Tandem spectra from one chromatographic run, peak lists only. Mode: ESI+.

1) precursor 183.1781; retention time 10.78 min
155.137  100
138.164  96
127.123  13
156.109  7
69.957  5
139.115  5

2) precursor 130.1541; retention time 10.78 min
116.932  100

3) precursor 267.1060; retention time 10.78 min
223.108  100
249.116  91
221.082  37
239.061  36
211.103  21
207.034  15
238.115  11
223.881  9
240.074  7
169.082  6
193.126  6
248.099  5
249.889  4
155.135  4

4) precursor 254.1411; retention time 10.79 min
208.185  100
236.110  84
194.160  36
157.075  24
209.174  22
237.054  16
224.186  13
158.050  8
185.093  6
182.157  5
195.189  4
226.083  4
227.093  3
237.871  2

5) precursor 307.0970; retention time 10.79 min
279.151  100
289.148  35
160.133  10
261.067  4
280.143  3

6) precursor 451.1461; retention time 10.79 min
433.170  100
423.172  27
434.108  25
424.104  13
405.126  9
432.274  8
415.101  6
304.024  6
307.126  5
407.143  5
319.235  5
406.180  5
422.170  5
315.059  4

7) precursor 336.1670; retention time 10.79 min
171.103  100
143.104  36
223.114  28
318.167  15
166.073  9
120.127  9
189.132  7
172.147  3
190.078  2
290.098  2

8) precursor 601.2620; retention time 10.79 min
583.216  100
584.198  73
377.109  63
582.252  60
558.172  59
573.322  42
565.119  34
564.237  28
556.236  22
554.171  22
414.147  18
572.148  17
436.214  16
574.276  14

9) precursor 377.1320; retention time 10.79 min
243.088  100
360.077  15
359.061  12
243.966  11
307.104  4
357.933  3
361.290  2
173.046  2
335.080  2

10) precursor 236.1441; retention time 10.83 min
190.162  100
208.136  15
194.123  13
134.129  11
172.068  8
191.102  8
180.073  5
148.108  4
121.076  4
160.166  3
162.108  3
107.057  2
122.069  2

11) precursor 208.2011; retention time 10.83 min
152.043  100
190.151  53
148.106  44
166.114  31
160.112  22
162.149  17
122.123  10
178.133  10
106.102  9
134.071  8
136.181  6
140.037  4
118.071  4
172.108  4

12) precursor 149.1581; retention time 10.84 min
107.107  100
93.045  59
81.062  17
79.045  4
69.013  4
66.969  2

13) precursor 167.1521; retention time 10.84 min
149.134  100
109.069  16
107.129  14
95.130  13
70.985  12
123.135  11
121.102  11
93.098  6
81.061  2

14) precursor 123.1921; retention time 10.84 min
81.107  100
95.115  23
56.989  19
67.043  16
82.091  3

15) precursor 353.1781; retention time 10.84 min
307.149  100
335.145  55
228.129  36
210.204  30
269.132  26
308.147  26
325.196  25
279.112  20
255.133  15
336.084  15
227.149  9
241.136  9
243.229  8
211.106  7

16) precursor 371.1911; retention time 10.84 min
343.203  100
353.189  74
257.084  48
255.101  44
344.119  37
354.138  33
342.173  24
325.144  21
326.132  20
352.161  19
335.126  18
324.139  17
297.099  15
227.084  12

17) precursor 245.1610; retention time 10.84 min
120.087  100
217.196  60
70.000  13
121.117  10
218.111  8
131.016  3
199.989  3
228.112  2
98.122  2
201.033  2
172.080  2

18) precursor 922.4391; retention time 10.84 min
904.432  100
894.367  60
905.414  48
895.415  22
752.290  18
639.370  15
809.422  13
653.294  12
794.347  9
707.359  9
469.108  9
723.375  8
582.500  8
635.305  8

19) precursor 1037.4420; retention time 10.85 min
752.339  100
753.350  35
569.305  34
724.285  26
734.366  19
725.308  18
469.291  12
570.442  12
553.259  9
904.427  8
483.163  8
1008.493  7
922.298  6
923.597  6

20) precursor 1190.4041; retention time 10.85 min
1172.478  100
1171.417  62
836.403  53
1126.339  51
837.444  48
1173.459  47
1108.421  33
1145.367  29
905.211  29
1127.428  28
791.485  28
887.280  25
1144.541  24
1154.274  22

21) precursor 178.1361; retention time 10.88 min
122.106  100
136.083  29
150.126  24
160.123  11
118.079  9
110.117  9
94.037  9
69.059  3

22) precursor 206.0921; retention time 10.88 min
148.096  100
178.096  77
177.118  36
162.121  32
179.109  27
160.113  27
188.033  18
122.099  14
164.078  13
163.084  13
176.067  10
187.016  7
151.094  5
136.024  5

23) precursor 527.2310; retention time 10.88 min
509.201  100
499.208  94
510.192  51
500.188  31
482.208  30
408.210  27
461.144  26
491.131  26
508.122  19
430.172  18
380.124  16
492.178  16
452.246  14
483.222  14

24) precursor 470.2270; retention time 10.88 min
442.183  100
452.175  29
443.205  26
373.110  17
413.159  9
385.196  8
399.194  8
397.188  7
453.161  7
414.135  3
441.303  2
444.051  2

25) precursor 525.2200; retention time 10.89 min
507.183  100
508.178  65
480.108  29
489.234  24
497.155  23
479.226  21
482.203  16
481.288  16
498.195  15
459.212  12
366.207  12
436.096  10
395.134  9
466.083  9

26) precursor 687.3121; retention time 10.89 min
668.302  100
669.213  86
642.155  37
643.236  35
651.257  29
641.142  28
650.244  23
659.376  22
589.231  21
658.194  19
625.155  14
323.340  14
556.131  14
389.430  13

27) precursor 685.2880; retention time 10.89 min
667.229  100
666.204  60
668.319  58
640.299  34
619.203  32
657.290  28
648.133  27
621.441  24
641.271  22
649.114  18
658.239  17
656.532  17
642.283  16
631.176  14

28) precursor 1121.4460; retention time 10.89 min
1103.426  100
1093.480  39
993.537  22
1050.376  17
834.263  17
1008.319  16
653.220  14
1032.465  13
852.439  13
1094.378  13
753.100  11
894.329  10
990.395  10
781.431  9

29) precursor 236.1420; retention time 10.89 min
190.163  100
208.165  35
218.131  12
134.030  7
121.078  6
191.123  5
180.058  5
207.207  4
219.070  3
148.135  3
194.100  3
162.141  3

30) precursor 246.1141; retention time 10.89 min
218.107  100
150.121  74
219.082  52
228.106  42
229.083  28
217.120  27
203.085  25
200.174  21
201.090  20
204.156  19
202.011  15
172.060  14
216.107  12
227.129  12

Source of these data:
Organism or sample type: Trichophyton erinacei
Mass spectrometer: Orbitrap Fusion
Extract: HP-20 resin, acetone eluate
Medium: Sabouraud dextrose broth
Strain: IMI 101051
Material: culture broth extract
Dataset: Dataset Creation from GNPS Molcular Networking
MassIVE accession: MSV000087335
